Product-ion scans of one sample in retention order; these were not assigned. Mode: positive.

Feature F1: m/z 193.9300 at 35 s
58.066|34%
107.049|3%
113.964|2%
135.044|100%
170.914|13%
188.925|18%
193.930|18%

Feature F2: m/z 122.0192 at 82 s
60.987|4%
62.930|2%
72.938|2%
78.997|6%
80.945|5%
97.008|23%
98.955|1%
99.003|4%
100.024|1%
104.009|6%
116.966|6%
117.966|1%
120.023|1%
122.019|100%

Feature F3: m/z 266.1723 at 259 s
68.895|3%
98.984|5%
140.995|47%
168.989|28%
185.022|3%
196.233|4%
243.130|4%
266.172|100%

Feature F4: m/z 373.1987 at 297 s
54.015|5%
58.070|5%
72.957|5%
257.875|6%
272.963|6%
342.370|6%
355.264|10%
373.198|100%

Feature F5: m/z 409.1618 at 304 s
299.146|1%
409.162|100%

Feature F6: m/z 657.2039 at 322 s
67.067|3%
380.302|4%
498.149|5%
511.400|4%
557.163|24%
558.163|5%
602.251|5%
616.178|100%
617.180|17%

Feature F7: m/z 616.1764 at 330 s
183.967|1%
498.150|16%
499.155|1%
557.164|49%
558.165|11%
616.176|100%

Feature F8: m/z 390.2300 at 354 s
65.913|5%
107.899|6%
127.091|7%
311.356|7%
390.234|100%

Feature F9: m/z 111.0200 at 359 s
70.942|9%
77.999|9%
78.999|4%
87.004|33%
88.004|100%
88.952|3%
89.002|21%
97.010|29%
98.007|9%

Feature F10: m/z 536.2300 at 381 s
135.027|5%
213.940|37%
215.957|65%
228.941|28%
271.983|100%
293.978|5%
294.986|5%
400.155|7%
475.176|27%

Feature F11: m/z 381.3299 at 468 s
103.911|2%
119.921|2%
129.048|16%
132.955|2%
145.043|23%
195.232|2%
212.223|2%
309.249|2%
313.859|2%
335.167|2%
363.319|6%
365.295|2%
381.330|100%

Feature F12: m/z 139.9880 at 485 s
57.935|18%
74.097|2%
98.961|10%
116.972|100%
139.988|5%

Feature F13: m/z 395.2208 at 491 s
116.972|32%
116.985|28%
157.016|14%
158.995|26%
173.011|66%
174.990|55%
177.006|14%
181.053|14%
185.011|26%
187.027|28%
189.006|62%
313.169|54%
331.178|100%
349.190|23%

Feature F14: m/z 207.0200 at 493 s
115.964|100%
116.972|4%
133.975|19%
156.991|4%
165.991|7%
184.002|10%

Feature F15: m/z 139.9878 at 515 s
57.935|18%
74.097|6%
98.961|10%
116.972|100%
139.988|5%

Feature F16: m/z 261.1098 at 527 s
93.895|17%
115.074|20%
261.108|100%

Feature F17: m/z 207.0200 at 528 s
115.964|100%
116.973|4%
133.975|19%
148.087|2%
156.991|4%
165.114|3%
165.991|8%
184.001|11%

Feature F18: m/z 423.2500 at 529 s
116.972|23%
116.985|23%
131.000|25%
158.995|40%
173.011|49%
174.990|63%
177.006|42%
181.053|22%
187.027|23%
189.006|78%
203.021|30%
341.198|75%
359.210|100%
377.219|28%

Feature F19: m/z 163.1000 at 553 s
71.929|2%
72.937|24%
82.029|2%
90.948|7%
105.033|8%
112.967|2%
113.964|79%
122.071|11%
123.079|6%
123.092|2%
131.974|22%
136.062|2%
136.087|2%
163.098|100%

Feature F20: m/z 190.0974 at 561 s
107.060|10%
108.056|11%
125.071|11%
148.087|26%
149.024|23%
149.072|10%
149.083|31%
172.087|12%
173.082|10%
190.095|100%

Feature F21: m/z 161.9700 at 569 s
78.930|100%

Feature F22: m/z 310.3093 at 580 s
57.960|3%
81.881|3%
142.955|5%
159.154|3%
244.982|4%
245.983|5%
246.977|50%
262.993|3%
264.987|12%
266.820|3%
310.308|100%

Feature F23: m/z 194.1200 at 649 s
58.066|13%
94.967|5%
114.047|5%
135.044|58%
194.118|100%

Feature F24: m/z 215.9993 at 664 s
87.977|100%
152.812|4%
172.067|5%
173.989|59%
213.191|6%

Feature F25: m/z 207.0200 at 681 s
115.964|100%
133.975|21%
156.991|2%
165.991|9%
184.002|13%

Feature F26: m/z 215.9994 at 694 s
55.925|3%
78.057|3%
87.977|100%
93.130|3%
173.989|52%
209.795|4%

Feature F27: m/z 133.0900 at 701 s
64.928|40%
68.057|3%
89.002|100%
89.060|90%
90.001|16%
98.007|38%
99.006|7%
110.061|3%
117.960|14%
118.967|8%
123.965|39%

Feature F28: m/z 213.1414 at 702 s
129.048|25%
145.043|34%
193.878|6%
195.131|13%
197.110|11%
213.142|100%

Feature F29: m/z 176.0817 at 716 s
94.900|10%
118.967|10%
120.965|12%
125.954|8%
130.966|7%
131.132|8%
135.067|9%
135.926|54%
151.938|8%
152.938|11%
153.937|100%
153.981|34%
156.970|12%
176.080|88%

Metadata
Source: Mus musculus
Mass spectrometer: Q Exactive
Preparation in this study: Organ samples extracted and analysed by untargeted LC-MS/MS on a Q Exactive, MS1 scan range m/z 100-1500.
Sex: female
Study: ABX 3D Mouse Plates 22-28
